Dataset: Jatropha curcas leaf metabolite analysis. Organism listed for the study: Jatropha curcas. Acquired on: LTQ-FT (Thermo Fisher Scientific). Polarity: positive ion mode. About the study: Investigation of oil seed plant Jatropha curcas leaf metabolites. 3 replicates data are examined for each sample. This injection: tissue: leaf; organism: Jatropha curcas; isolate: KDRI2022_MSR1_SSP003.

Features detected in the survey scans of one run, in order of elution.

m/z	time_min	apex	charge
564.349	40.70	1.0e4	-
282.170	40.70	6.2e3	-
511.273	40.70	5.1e3	-
208.039	40.80	2.7e3	-
546.328	40.84	1.0e4	1
697.342	40.91	4.6e3	-
561.328	40.94	9.0e3	1
583.286	40.94	9.0e3	-
470.357	40.94	8.9e3	-
574.312	40.94	8.0e3	-
578.332	40.94	6.7e3	-
692.386	40.94	6.3e3	-
552.309	40.94	6.2e3	-
583.300	40.94	5.8e3	-
578.345	40.94	4.9e3	-
305.135	40.94	4.6e3	-
920.523	40.94	4.0e3	-
397.238	40.94	3.0e3	-
541.281	40.97	7.6e3	3
359.744	40.97	3.8e3	-
925.478	41.04	5.8e3	-
405.458	41.04	4.1e3	-
483.272	41.04	3.4e3	-
505.254	41.07	4.4e3	-
271.188	41.11	1.5e4	-
304.641	41.11	9.0e3	2
709.341	41.11	4.0e3	-
704.386	41.11	3.3e3	-
379.039	41.14	2.1e4	-
541.282	41.14	1.0e4	-
405.459	41.14	6.9e3	-
405.208	41.14	6.8e3	2
405.196	41.14	6.5e3	-
405.203	41.14	5.1e3	2
818.414	41.14	4.9e3	-
626.279	41.14	4.5e3	-
540.927	41.14	3.1e3	-
309.004	41.21	7.3e3	-
570.827	41.21	5.3e3	-
612.290	41.21	3.4e3	-
936.518	41.25	1.0e4	1
553.262	41.25	7.8e3	-
470.357	41.25	6.1e3	-
271.188	41.29	1.2e4	-
941.473	41.29	7.4e3	-
818.984	41.29	4.7e3	-
551.352	41.29	3.9e3	-
359.749	41.29	3.5e3	-
611.278	41.29	3.3e3	-
483.272	41.29	2.8e3	-
208.039	41.33	3.1e3	-
553.929	41.36	4.0e3	-
304.634	41.40	8.9e3	-
470.356	41.40	4.5e3	-
491.336	41.40	3.2e3	-
743.033	41.40	2.8e3	-
377.042	41.43	2.0e4	-
236.185	41.43	1.8e4	-
311.001	41.43	6.5e3	-
821.391	41.43	3.7e3	-
611.262	41.43	3.4e3	-
308.997	41.43	3.0e3	-
304.641	41.47	9.7e3	-
612.209	41.47	5.3e3	-
815.993	41.47	2.8e3	-
570.325	41.54	4.5e3	-
562.844	41.54	3.3e3	-
821.893	41.54	3.0e3	-
774.465	41.57	1.2e4	-
365.230	41.57	1.0e4	-
470.357	41.57	7.6e3	-
360.275	41.57	6.7e3	-
952.512	41.57	6.2e3	1
957.468	41.57	5.8e3	-
405.207	41.57	5.2e3	-
379.039	41.61	1.8e4	-
612.290	41.61	3.1e3	-
304.634	41.71	6.2e3	-
1041.561	41.71	3.8e3	-
1036.606	41.71	3.3e3	-
818.914	41.71	2.8e3	-
236.184	41.74	1.4e4	-
311.995	41.78	1.3e4	-
249.206	41.78	3.4e3	-
208.039	41.78	3.0e3	-
379.039	41.81	1.5e4	-
594.280	41.81	9.7e3	-
546.319	41.81	5.8e3	-
593.253	41.81	3.9e3	-
520.340	41.84	7.8e3	-
381.036	41.84	6.8e3	-
309.004	41.84	6.4e3	-
405.207	41.84	4.7e3	2
382.029	41.84	4.2e3	-
541.281	41.87	6.7e3	-
540.593	41.87	4.8e3	-
271.189	41.91	7.8e3	-
790.418	41.98	3.6e3	-
790.460	42.01	2.0e4	1
790.444	42.01	6.0e3	-
795.372	42.01	4.0e3	-
795.416	42.05	1.5e4	1
795.400	42.05	4.8e3	-
767.345	42.08	1.9e4	1
349.679	42.08	1.7e4	2
349.676	42.08	1.2e4	2
677.391	42.08	1.2e4	-
347.198	42.08	1.1e4	-
498.315	42.08	8.6e3	-
699.301	42.08	7.7e3	-
761.314	42.08	7.2e3	-
761.289	42.08	6.8e3	-
338.692	42.08	5.2e3	-
309.004	42.08	4.7e3	-
347.187	42.08	4.5e3	-
497.294	42.08	4.2e3	-
659.380	42.08	3.9e3	-
1127.693	42.08	3.4e3	-
347.201	42.12	2.2e4	2
515.322	42.12	1.9e4	1
338.688	42.12	1.3e4	-
1285.648	42.12	1.1e4	1
349.675	42.12	1.0e4	2
353.260	42.12	9.8e3	-
338.679	42.12	8.9e3	-
347.205	42.12	8.1e3	2
231.463	42.12	7.5e3	-
349.683	42.12	7.1e3	2
358.156	42.12	6.9e3	-
583.291	42.12	5.4e3	-
1148.599	42.12	5.2e3	2
835.333	42.12	5.0e3	-
249.206	42.12	4.4e3	-
767.305	42.12	4.4e3	-
767.330	42.12	4.3e3	-
779.420	42.12	4.1e3	-
350.171	42.12	4.0e3	-
515.303	42.12	3.2e3	-
379.039	42.15	2.0e4	1
829.315	42.15	6.7e3	-
469.354	42.19	2.0e4	-
311.995	42.19	2.0e4	-
304.641	42.19	1.1e4	-
561.840	42.19	1.1e4	-
593.267	42.19	5.8e3	-
305.136	42.19	5.7e3	-
405.447	42.19	5.7e3	-
382.029	42.19	5.5e3	-
379.034	42.19	3.3e3	-
223.423	42.19	3.3e3	-
641.270	42.19	3.2e3	-
541.281	42.23	7.6e3	-
379.039	42.27	1.6e4	1
304.643	42.27	6.6e3	-
742.697	42.27	3.4e3	-
570.827	42.30	3.3e3	-
363.205	42.30	2.8e3	-
806.455	42.34	1.2e4	1
821.390	42.34	3.7e3	-
811.404	42.37	1.6e4	1
309.004	42.37	6.7e3	-
531.293	42.41	6.4e3	-
541.615	42.41	3.4e3	-
491.301	42.44	7.2e3	-
236.185	42.47	1.8e4	-
236.182	42.47	5.3e3	-
305.142	42.47	4.7e3	-
551.352	42.47	4.4e3	-
384.241	42.47	4.3e3	-
1109.664	42.47	3.3e3	-
1103.702	42.49	6.1e3	-
843.408	42.49	4.4e3	-
310.995	42.49	3.5e3	-
843.456	42.52	1.8e4	1
394.739	42.52	1.5e4	2
541.282	42.52	9.0e3	-
812.562	42.52	7.2e3	-
255.829	42.52	6.5e3	-
405.196	42.52	5.5e3	-
405.459	42.52	4.6e3	-
347.201	42.52	4.5e3	-
1376.779	42.52	3.7e3	-
383.752	42.54	2.2e4	2
394.743	42.54	2.1e4	2
509.266	42.54	2.1e4	-
784.516	42.54	2.0e4	1
694.369	42.54	1.9e4	1
699.324	42.54	1.9e4	1
379.039	42.54	1.8e4	-
383.748	42.54	1.8e4	2
857.474	42.54	1.7e4	1
784.489	42.54	1.6e4	1
307.994	42.54	1.6e4	-
383.757	42.54	1.4e4	2
851.456	42.54	1.2e4	-
304.641	42.54	1.1e4	2
254.636	42.54	9.7e3	-
263.157	42.54	9.6e3	3
1001.677	42.54	9.4e3	-
805.461	42.54	9.2e3	-
